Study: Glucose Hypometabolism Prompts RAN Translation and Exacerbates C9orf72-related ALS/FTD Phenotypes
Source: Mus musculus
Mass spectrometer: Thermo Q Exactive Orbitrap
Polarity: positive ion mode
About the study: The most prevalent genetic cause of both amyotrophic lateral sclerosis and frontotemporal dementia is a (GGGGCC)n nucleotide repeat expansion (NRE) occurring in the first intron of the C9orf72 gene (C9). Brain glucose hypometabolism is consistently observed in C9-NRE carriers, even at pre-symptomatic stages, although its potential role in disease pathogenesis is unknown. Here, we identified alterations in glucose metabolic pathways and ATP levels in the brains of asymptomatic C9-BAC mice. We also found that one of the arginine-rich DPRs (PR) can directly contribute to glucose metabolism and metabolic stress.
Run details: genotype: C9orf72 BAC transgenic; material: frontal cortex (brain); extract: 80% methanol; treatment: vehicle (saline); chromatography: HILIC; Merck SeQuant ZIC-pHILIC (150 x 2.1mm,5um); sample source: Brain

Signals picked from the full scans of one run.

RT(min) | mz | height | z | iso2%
10.10 | 290.268 | 3.7e4 | - | -
10.10 | 224.185 | 3.4e4 | - | -
10.10 | 139.050 | 3.0e4 | - | -
10.10 | 250.050 | 2.1e4 | - | -
10.12 | 169.985 | 2.0e5 | - | -
10.12 | 278.123 | 1.1e5 | - | -
10.12 | 172.152 | 9.7e4 | - | -
10.12 | 89.059 | 7.1e4 | - | -
10.12 | 131.117 | 6.3e4 | - | -
10.12 | 233.914 | 6.1e4 | - | -
10.12 | 211.011 | 5.5e4 | - | -
10.12 | 128.081 | 5.5e4 | - | -
10.12 | 239.138 | 5.1e4 | - | -
10.12 | 198.123 | 5.1e4 | - | -
10.12 | 128.045 | 5.0e4 | - | -
10.12 | 99.055 | 4.4e4 | - | -
10.12 | 259.091 | 4.3e4 | - | -
10.12 | 114.055 | 4.3e4 | - | -
10.12 | 125.107 | 4.2e4 | - | -
10.12 | 537.163 | 2.3e4 | - | -
10.14 | 185.031 | 2.4e5 | 1 | -
10.14 | 315.126 | 1.5e5 | - | -
10.14 | 168.122 | 1.4e5 | - | -
10.14 | 90.091 | 1.1e5 | - | -
10.14 | 225.053 | 9.4e4 | - | -
10.14 | 278.144 | 8.2e4 | - | -
10.14 | 186.123 | 8.0e4 | - | -
10.14 | 172.169 | 6.0e4 | - | -
10.14 | 207.158 | 5.2e4 | - | -
10.16 | 345.077 | 2.8e5 | - | -
10.16 | 419.086 | 1.5e5 | - | -
10.16 | 565.154 | 1.2e5 | - | -
10.16 | 246.180 | 7.5e4 | - | -
10.16 | 308.089 | 6.1e4 | - | -
10.16 | 177.099 | 5.7e4 | - | -
10.18 | 367.148 | 2.4e5 | 1 | -
10.18 | 349.116 | 2.3e5 | - | -
10.18 | 229.227 | 2.0e5 | 1 | -
10.18 | 773.073 | 1.8e5 | - | -
10.18 | 151.047 | 1.1e5 | - | -
10.18 | 170.096 | 9.7e4 | - | -
10.18 | 794.127 | 9.0e4 | - | -
10.18 | 138.054 | 8.4e4 | - | -
10.18 | 94.052 | 7.4e4 | - | -
10.18 | 111.074 | 6.3e4 | - | -
10.18 | 402.142 | 2.3e4 | - | -
10.20 | 102.066 | 9.6e4 | - | -
10.20 | 84.080 | 7.6e4 | - | -
10.22 | 190.118 | 2.2e5 | - | -
10.22 | 358.163 | 2.1e5 | - | -
10.22 | 544.101 | 1.9e5 | - | -
10.22 | 85.047 | 1.1e5 | - | -
10.22 | 167.081 | 7.5e4 | - | -
10.22 | 144.138 | 3.4e4 | - | -
10.24 | 147.089 | 2.9e5 | - | -
10.24 | 130.056 | 2.4e5 | - | -
10.24 | 918.214 | 1.1e5 | - | -
10.24 | 173.092 | 1.1e5 | - | -
10.24 | 294.072 | 1.0e5 | - | -
10.26 | 793.201 | 1.9e5 | - | -
10.26 | 215.069 | 1.5e5 | - | -
10.26 | 250.139 | 1.0e5 | - | -
10.26 | 172.073 | 4.7e4 | - | -
10.26 | 108.008 | 4.2e4 | - | -
10.28 | 116.107 | 1.1e5 | - | -
10.30 | 80.049 | 2.0e5 | - | -
10.30 | 149.037 | 1.5e5 | - | -
10.30 | 102.127 | 1.2e5 | - | -
10.30 | 205.129 | 5.8e4 | - | -
10.32 | 130.043 | 2.8e5 | - | -
10.32 | 751.091 | 2.0e5 | - | -
10.32 | 625.180 | 1.9e5 | - | -
10.32 | 131.162 | 1.8e5 | - | -
10.32 | 80.964 | 1.4e5 | - | -
10.32 | 144.045 | 1.2e5 | - | -
10.32 | 273.017 | 1.2e5 | - | -
10.32 | 159.112 | 1.2e5 | - | -
10.32 | 750.193 | 1.1e5 | - | -
10.34 | 523.046 | 2.1e5 | - | -
10.34 | 168.045 | 1.7e5 | - | -
10.34 | 520.086 | 1.5e5 | - | -
10.34 | 168.047 | 1.5e5 | - | -
10.34 | 643.104 | 1.2e5 | - | -
10.34 | 273.093 | 1.1e5 | - | -
10.34 | 144.048 | 8.9e4 | - | -
10.34 | 395.072 | 5.8e4 | - | -
10.34 | 979.167 | 5.3e4 | - | -
10.36 | 354.098 | 2.6e5 | - | -
10.36 | 126.012 | 2.6e5 | - | -
10.36 | 84.063 | 1.8e5 | - | -
10.36 | 247.095 | 1.8e5 | - | -
10.36 | 147.091 | 1.8e5 | - | -
10.36 | 252.034 | 1.7e5 | - | -
10.36 | 130.060 | 1.1e5 | - | -
10.36 | 854.155 | 1.0e5 | - | -
10.36 | 130.021 | 9.4e4 | - | -
10.38 | 127.027 | 2.8e5 | - | -
10.38 | 82.065 | 1.9e5 | - | -
10.38 | 207.018 | 1.7e5 | - | -
10.38 | 104.082 | 1.2e5 | - | -
10.38 | 147.113 | 9.5e4 | - | -
10.38 | 876.105 | 8.9e4 | - | -
10.38 | 104.051 | 4.6e4 | - | -
10.38 | 104.092 | 4.6e4 | - | -
10.40 | 176.091 | 2.6e5 | - | -
10.40 | 189.030 | 2.1e5 | - | -
10.40 | 130.057 | 1.6e5 | - | -
10.40 | 126.011 | 1.4e5 | - | -
10.40 | 413.175 | 1.4e5 | - | -
10.40 | 112.050 | 1.3e5 | - | -
10.40 | 126.009 | 1.3e5 | - | -
10.40 | 147.059 | 1.2e5 | - | -
10.40 | 108.080 | 1.1e5 | - | -
10.40 | 128.106 | 1.1e5 | - | -
10.40 | 560.140 | 1.0e5 | - | -
10.40 | 435.126 | 8.7e4 | - | -
10.40 | 112.039 | 8.6e4 | - | -
10.40 | 120.055 | 8.4e4 | - | -
10.40 | 290.133 | 8.4e4 | - | -
10.40 | 112.112 | 7.7e4 | - | -
10.40 | 163.977 | 7.5e4 | - | -
10.40 | 731.137 | 7.4e4 | - | -
10.40 | 186.185 | 6.4e4 | - | -
10.42 | 228.231 | 8.6e4 | - | -
10.42 | 209.016 | 7.3e4 | - | -
10.42 | 203.113 | 6.9e4 | - | -
10.42 | 151.086 | 6.6e4 | - | -
10.42 | 126.066 | 6.5e4 | - | -
10.44 | 122.096 | 2.1e5 | - | -
10.44 | 194.117 | 2.0e5 | - | -
10.44 | 132.071 | 1.6e5 | - | -
10.44 | 201.015 | 1.1e5 | - | -
10.44 | 246.021 | 1.1e5 | - | -
10.44 | 127.061 | 9.6e4 | - | -
10.44 | 99.055 | 8.5e4 | - | -
10.44 | 230.043 | 7.2e4 | - | -
10.44 | 113.107 | 6.1e4 | - | -
10.44 | 97.039 | 5.7e4 | - | -
10.46 | 810.128 | 7.1e4 | - | -
10.46 | 699.105 | 6.6e4 | - | -
10.46 | 456.181 | 6.4e4 | - | -
10.46 | 87.046 | 6.0e4 | - | -
10.46 | 166.051 | 5.7e4 | - | -
10.46 | 486.279 | 4.9e4 | - | -
10.48 | 332.094 | 1.5e5 | - | -
10.48 | 248.169 | 9.9e4 | - | -
10.48 | 153.065 | 5.8e4 | - | -
10.48 | 104.084 | 5.8e4 | - | -
10.48 | 233.914 | 5.7e4 | - | -
10.48 | 144.138 | 5.3e4 | - | -
10.48 | 774.075 | 4.2e4 | - | -
10.48 | 122.060 | 2.5e4 | - | -
10.50 | 124.058 | 9.7e4 | - | -
10.50 | 201.053 | 9.1e4 | - | -
10.50 | 205.118 | 7.7e4 | - | -
10.50 | 247.128 | 6.0e4 | - | -
10.50 | 124.075 | 5.8e4 | - | -
10.50 | 164.143 | 5.6e4 | - | -
10.50 | 147.054 | 5.6e4 | - | -
10.50 | 139.086 | 5.0e4 | - | -
10.50 | 469.069 | 4.2e4 | - | -
10.50 | 119.060 | 3.6e4 | - | -
10.50 | 225.053 | 3.3e4 | - | -
10.50 | 248.112 | 2.2e4 | - | -
10.52 | 132.071 | 2.0e5 | - | -
10.52 | 265.084 | 1.5e5 | - | -
10.52 | 158.117 | 9.1e4 | - | -
10.52 | 186.123 | 8.8e4 | - | -
10.52 | 258.074 | 7.1e4 | - | -
10.52 | 73.789 | 5.2e4 | - | -
10.52 | 213.123 | 4.1e4 | - | -
10.52 | 118.056 | 4.0e4 | - | -
10.52 | 126.091 | 4.0e4 | - | -
10.52 | 134.058 | 3.7e4 | - | -
10.52 | 248.034 | 2.2e4 | - | -
10.52 | 160.133 | 1.9e4 | - | -
10.54 | 161.128 | 2.0e5 | - | -
10.54 | 116.034 | 1.1e5 | - | -
10.54 | 789.127 | 1.1e5 | - | -
10.54 | 389.238 | 7.9e4 | - | -
10.54 | 119.058 | 7.3e4 | - | -
10.54 | 72.081 | 5.9e4 | - | -
10.54 | 189.086 | 5.6e4 | - | -
10.54 | 596.074 | 4.8e4 | - | -
10.54 | 172.096 | 4.2e4 | - | -
10.54 | 131.117 | 3.8e4 | - | -
10.54 | 168.076 | 3.5e4 | - | -
10.54 | 187.180 | 3.4e4 | - | -
10.56 | 132.081 | 1.9e5 | - | -
10.56 | 149.070 | 7.9e4 | - | -
10.56 | 189.097 | 5.5e4 | - | -
10.56 | 230.139 | 4.3e4 | - | -
10.56 | 144.101 | 4.3e4 | - | -
10.56 | 279.117 | 3.6e4 | - | -
10.56 | 140.070 | 3.4e4 | - | -
10.56 | 914.142 | 3.3e4 | - | -
10.56 | 185.091 | 3.2e4 | - | -
10.56 | 537.165 | 1.7e4 | - | -
10.58 | 132.072 | 1.9e5 | - | -
10.58 | 181.108 | 1.6e5 | - | -
10.58 | 291.154 | 1.5e5 | - | -
10.58 | 87.055 | 1.2e5 | - | -
10.58 | 246.155 | 1.0e5 | - | -
10.58 | 329.148 | 7.7e4 | - | -
10.58 | 204.134 | 7.6e4 | - | -
10.58 | 73.789 | 6.8e4 | - | -
10.58 | 172.169 | 5.8e4 | - | -
10.58 | 329.192 | 5.6e4 | - | -
10.58 | 316.161 | 5.4e4 | - | -
10.58 | 157.060 | 5.1e4 | - | -
10.58 | 247.139 | 4.7e4 | - | -
10.58 | 179.063 | 4.4e4 | - | -
10.58 | 152.081 | 4.1e4 | - | -
10.58 | 111.091 | 4.0e4 | - | -
10.58 | 161.117 | 4.0e4 | - | -
10.58 | 146.092 | 3.4e4 | - | -
10.58 | 122.071 | 3.3e4 | - | -
10.58 | 224.185 | 2.9e4 | - | -
10.60 | 117.065 | 2.5e5 | - | -
10.60 | 228.110 | 2.5e5 | - | -
10.60 | 249.095 | 2.0e5 | - | -
10.60 | 266.122 | 1.8e5 | - | -
10.60 | 236.123 | 1.1e5 | - | -
10.60 | 155.042 | 8.1e4 | - | -
10.60 | 209.103 | 7.5e4 | - | -
10.60 | 686.095 | 7.1e4 | - | -
10.60 | 288.064 | 6.1e4 | - | -
10.60 | 124.112 | 4.4e4 | - | -
10.60 | 207.158 | 4.2e4 | - | -
10.60 | 101.034 | 4.0e4 | - | -
10.60 | 329.004 | 3.9e4 | - | -
10.60 | 89.071 | 3.0e4 | - | -
10.60 | 474.377 | 2.9e4 | - | -
10.62 | 332.560 | 1.8e5 | 2 | -
10.62 | 438.200 | 1.6e5 | - | -
10.62 | 341.076 | 6.1e4 | - | -
10.62 | 235.912 | 4.6e4 | - | -
10.62 | 125.107 | 4.4e4 | - | -
10.62 | 442.168 | 4.1e4 | - | -
10.62 | 134.071 | 3.8e4 | - | -
10.62 | 466.090 | 3.7e4 | - | -
10.62 | 681.145 | 3.6e4 | - | -
10.62 | 216.048 | 3.5e4 | - | -
10.62 | 206.113 | 3.0e4 | - | -
10.62 | 130.122 | 2.8e4 | - | -
10.62 | 161.092 | 2.6e4 | - | -
10.62 | 157.082 | 1.9e4 | - | -
10.64 | 206.077 | 1.3e5 | - | -
10.64 | 427.149 | 1.3e5 | - | -
10.64 | 320.036 | 1.2e5 | - | -
10.64 | 150.076 | 8.4e4 | - | -
10.64 | 362.131 | 7.4e4 | - | -
10.64 | 128.081 | 6.3e4 | - | -
10.64 | 164.081 | 5.8e4 | - | -
10.64 | 288.118 | 5.8e4 | - | -
10.64 | 225.071 | 5.7e4 | - | -
10.64 | 556.131 | 5.4e4 | - | -
10.64 | 301.186 | 5.1e4 | - | -
10.64 | 879.168 | 4.8e4 | - | -
10.64 | 163.071 | 4.2e4 | - | -
10.64 | 215.093 | 3.3e4 | - | -
10.64 | 108.068 | 3.1e4 | - | -
10.64 | 115.050 | 3.0e4 | - | -
10.64 | 136.086 | 2.8e4 | - | -
10.66 | 132.080 | 1.7e5 | - | -
10.66 | 217.060 | 7.3e4 | - | -
10.66 | 578.113 | 5.7e4 | - | -
10.66 | 82.048 | 5.2e4 | - | -
10.66 | 194.102 | 4.8e4 | - | -
10.66 | 401.213 | 4.6e4 | - | -
10.66 | 385.040 | 4.6e4 | - | -
10.66 | 200.022 | 4.5e4 | - | -
10.66 | 488.072 | 4.4e4 | - | -
10.66 | 304.174 | 4.0e4 | - | -
10.66 | 142.049 | 3.0e4 | - | -
10.66 | 208.132 | 3.0e4 | - | -
10.68 | 234.076 | 1.6e5 | - | -
10.68 | 453.099 | 1.3e5 | - | -
10.68 | 254.018 | 1.0e5 | - | -
10.68 | 402.142 | 8.8e4 | - | -
10.68 | 173.020 | 7.3e4 | - | -
10.68 | 218.149 | 6.4e4 | - | -
10.68 | 155.117 | 5.5e4 | - | -
10.68 | 102.066 | 5.4e4 | - | -
10.68 | 156.138 | 5.4e4 | - | -
10.68 | 342.017 | 4.6e4 | - | -
10.68 | 172.132 | 4.5e4 | - | -
10.68 | 290.267 | 4.2e4 | - | -
10.68 | 112.075 | 3.8e4 | - | -
10.68 | 160.096 | 3.7e4 | - | -
10.68 | 272.170 | 3.6e4 | - | -
10.68 | 150.054 | 3.6e4 | - | -
10.68 | 220.081 | 3.5e4 | - | -
10.68 | 236.112 | 3.1e4 | - | -
10.70 | 250.092 | 1.7e5 | - | -
10.70 | 156.069 | 1.2e5 | - | -
10.70 | 195.002 | 1.1e5 | - | -
10.70 | 294.039 | 1.0e5 | - | -
10.70 | 132.065 | 6.0e4 | - | -
10.70 | 250.050 | 5.5e4 | - | -
10.70 | 323.143 | 5.0e4 | - | -
10.70 | 227.060 | 4.6e4 | - | -
10.70 | 135.055 | 4.2e4 | - | -
10.70 | 199.038 | 4.2e4 | - | -
10.70 | 170.080 | 4.0e4 | - | -
10.70 | 276.165 | 4.0e4 | - | -
10.70 | 186.033 | 3.9e4 | - | -
10.70 | 216.079 | 3.7e4 | - | -
10.70 | 327.007 | 3.7e4 | - | -
10.70 | 214.144 | 3.0e4 | - | -
10.70 | 153.076 | 3.0e4 | - | -
10.70 | 153.101 | 2.9e4 | - | -
10.70 | 165.101 | 2.9e4 | - | -
10.70 | 383.216 | 2.8e4 | - | -
10.70 | 475.080 | 2.7e4 | - | -
10.70 | 140.081 | 2.6e4 | - | -
10.72 | 205.060 | 1.4e5 | - | -
10.72 | 260.026 | 1.3e5 | - | -
10.72 | 231.064 | 1.2e5 | - | -
10.72 | 280.138 | 1.2e5 | - | -
10.72 | 298.095 | 1.1e5 | - | -
10.72 | 175.107 | 1.1e5 | - | -
10.72 | 174.127 | 8.5e4 | - | -
10.72 | 102.091 | 8.3e4 | - | -
10.72 | 199.180 | 8.2e4 | - | -
10.72 | 132.083 | 8.0e4 | - | -
10.72 | 473.118 | 8.0e4 | - | -
10.72 | 162.075 | 6.9e4 | - | -
10.72 | 318.176 | 6.9e4 | - | -
10.72 | 139.050 | 6.6e4 | - | -
10.72 | 228.195 | 5.9e4 | - | -
10.72 | 120.101 | 5.4e4 | - | -
10.72 | 156.065 | 5.2e4 | - | -
10.72 | 140.001 | 4.9e4 | - | -
10.72 | 161.070 | 4.8e4 | - | -
10.72 | 185.032 | 4.6e4 | - | -
10.72 | 182.031 | 4.1e4 | - | -
10.72 | 158.164 | 3.8e4 | - | -
10.72 | 152.047 | 3.6e4 | - | -
10.72 | 168.068 | 2.9e4 | - | -
10.72 | 134.083 | 2.7e4 | - | -
10.74 | 198.084 | 3.0e5 | - | -
10.74 | 170.092 | 3.0e5 | - | -
10.74 | 157.073 | 2.6e5 | - | -
10.74 | 88.039 | 2.2e5 | - | -
10.74 | 268.103 | 2.1e5 | - | -
10.74 | 146.165 | 1.3e5 | - | -
10.74 | 150.013 | 1.2e5 | - | -
10.74 | 164.091 | 1.1e5 | - | -
10.74 | 303.050 | 1.1e5 | - | -
10.74 | 179.128 | 1.0e5 | - | -
10.74 | 162.112 | 1.0e5 | - | -
10.74 | 239.138 | 8.1e4 | - | -
10.74 | 214.058 | 7.2e4 | - | -
10.74 | 169.985 | 7.1e4 | - | -
10.74 | 270.107 | 6.5e4 | - | -
10.74 | 180.112 | 6.3e4 | - | -
10.74 | 169.097 | 6.2e4 | - | -
10.74 | 184.026 | 6.0e4 | - | -
10.74 | 343.163 | 5.0e4 | - | -
10.74 | 133.105 | 5.0e4 | - | -
10.74 | 191.040 | 4.4e4 | - | -
10.74 | 192.065 | 4.1e4 | - | -
10.74 | 319.039 | 3.9e4 | - | -
10.74 | 111.068 | 3.2e4 | - | -
10.76 | 263.110 | 2.9e5 | - | -
10.76 | 252.107 | 1.4e5 | - | -
10.76 | 350.100 | 1.1e5 | - | -
10.76 | 260.134 | 7.4e4 | - | -
10.76 | 207.076 | 7.0e4 | - | -
10.76 | 389.176 | 6.0e4 | - | -
10.76 | 165.113 | 6.0e4 | - | -
10.76 | 279.117 | 5.2e4 | - | -
10.76 | 127.050 | 5.1e4 | - | -
10.76 | 204.122 | 5.1e4 | - | -
10.76 | 129.102 | 4.3e4 | - | -
10.76 | 233.148 | 4.0e4 | - | -
10.78 | 113.070 | 1.4e5 | - | -
10.78 | 121.068 | 1.0e5 | - | -
10.78 | 563.123 | 9.7e4 | - | -
10.78 | 270.147 | 9.1e4 | - | -
10.78 | 370.170 | 8.7e4 | - | -
10.78 | 177.099 | 8.4e4 | - | -
10.78 | 213.093 | 7.1e4 | - | -
10.78 | 356.155 | 4.6e4 | - | -
10.80 | 194.047 | 3.0e5 | - | -
10.80 | 241.118 | 2.6e5 | - | -
10.80 | 207.123 | 1.5e5 | - | -
10.80 | 200.102 | 1.0e5 | - | -
10.80 | 108.054 | 7.6e4 | - | -
10.80 | 97.027 | 6.6e4 | - | -
10.80 | 120.080 | 6.1e4 | - | -
10.80 | 138.066 | 5.2e4 | - | -
10.82 | 424.194 | 2.7e5 | - | -
10.82 | 309.128 | 2.0e5 | - | -
10.82 | 715.060 | 1.3e5 | - | -
10.82 | 713.064 | 1.2e5 | - | -
10.82 | 115.086 | 1.1e5 | - | -
10.82 | 214.098 | 9.6e4 | - | -
10.82 | 392.032 | 8.5e4 | - | -
